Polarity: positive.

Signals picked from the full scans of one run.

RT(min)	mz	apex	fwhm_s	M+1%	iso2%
17.07	572.507	6.3e1	6	-	-
17.07	487.361	6.2e1	2	-	-
17.07	488.404	3.2e1	5	-	-
17.07	1019.234	3.1e1	3	-	-
17.08	679.675	7.6e1	6	-	-
17.08	668.616	7.1e1	6	-	-
17.09	522.505	9.6e1	6	-	-
17.09	587.518	8.4e1	11	-	-
17.09	525.517	6.1e1	6	-	-
17.09	489.402	3.5e1	3	-	-
17.10	573.503	8.5e1	5	-	-
17.10	520.488	8.0e1	3	-	-
17.10	733.704	6.1e1	3	-	-
17.10	519.455	4.5e1	4	-	-
17.10	547.480	6.8e1	6	-	-
17.10	497.471	3.4e1	4	-	-
17.10	569.441	3.2e1	4	-	-
17.10	491.429	3.1e1	3	-	-
17.11	675.627	9.0e1	7	-	-
17.11	716.682	7.6e1	5	-	-
17.11	586.514	7.6e1	5	-	-
17.11	669.616	6.9e1	10	-	-
17.11	482.460	4.8e1	4	-	-
17.11	147.941	4.3e1	4	-	-
17.12	355.286	3.5e1	6	-	-
17.13	510.497	9.1e1	5	-	-
17.13	744.729	7.1e1	5	-	-
17.13	745.556	3.5e1	4	-	-
17.14	689.648	9.3e1	5	-	-
17.14	661.633	8.9e1	3	-	-
17.14	702.673	7.9e1	6	-	-
17.14	572.518	7.5e1	5	-	-
17.14	595.450	2.7e1	4	-	-
17.14	784.758	2.6e1	5	-	-
17.14	136.026	2.4e1	3	-	-
17.15	673.636	7.7e1	4	-	-
17.15	768.705	4.4e1	6	-	-
17.16	665.662	8.5e1	5	-	-
17.16	528.543	5.3e1	6	-	-
17.16	362.929	8.8e1	3	-	-
17.16	537.510	8.5e1	5	-	-
17.16	115.086	7.6e1	3	-	-
17.16	777.536	7.2e1	4	-	-
17.16	687.656	6.5e1	5	-	-
17.16	1020.229	6.0e1	4	-	-
17.16	492.446	5.0e1	9	-	-
17.16	838.814	4.6e1	8	-	-
17.17	586.530	8.3e1	4	-	-
17.17	721.515	3.9e1	4	-	-
17.17	480.438	3.9e1	5	-	-
17.18	600.548	9.5e1	7	-	-
17.18	688.411	2.5e1	3	-	-
17.19	694.730	7.3e1	6	-	-
17.19	730.701	6.6e1	8	-	-
17.19	507.456	5.3e1	3	-	-
17.20	712.656	7.3e1	5	-	-
17.21	560.517	9.8e1	11	-	-
17.21	362.926	8.9e1	3	-	-
17.21	546.500	8.2e1	10	-	-
17.21	634.876	7.0e1	4	-	-
17.21	520.484	6.8e1	3	-	-
17.21	653.660	6.6e1	8	-	-
17.21	556.454	3.1e1	8	-	-
17.21	691.159	8.0e1	5	-	-
17.21	509.480	5.6e1	4	-	-
17.21	502.437	3.8e1	6	-	-
17.21	514.522	3.7e1	6	-	-
17.22	679.654	9.7e1	6	-	-
17.22	690.156	9.3e1	8	-	-
17.22	522.494	8.9e1	4	-	-
17.22	615.553	8.8e1	11	-	-
17.22	706.687	8.6e1	5	-	-
17.22	539.524	8.0e1	4	-	-
17.22	671.609	7.0e1	5	-	-
17.22	129.985	3.7e1	6	-	-
17.23	663.653	9.2e1	10	-	-
17.23	684.636	9.2e1	13	-	-
17.23	670.628	9.2e1	8	-	-
17.23	680.685	8.7e1	9	-	-
17.23	532.473	8.1e1	8	-	-
17.23	605.883	3.5e1	5	-	-
17.24	647.606	9.2e1	4	-	-
17.24	716.707	8.3e1	7	-	-
17.24	838.842	4.9e1	7	-	-
17.24	503.443	4.3e1	9	-	-
17.24	467.415	3.1e1	8	-	-
17.25	510.497	9.0e1	4	-	-
17.25	683.622	6.4e1	5	-	-
17.25	506.465	5.9e1	8	-	-
17.25	481.440	2.8e1	4	-	-
17.26	527.512	5.6e1	5	-	-
17.26	518.462	5.4e1	8	-	-
17.26	519.468	5.3e1	4	-	-
17.26	1009.219	4.0e1	5	-	-
17.27	687.640	8.6e1	6	-	-
17.27	583.579	7.8e1	8	-	-
17.27	609.478	3.4e1	5	-	-
17.27	1008.243	8.1e1	4	-	-
17.28	685.627	6.9e1	5	-	-
17.28	500.513	4.3e1	3	-	-
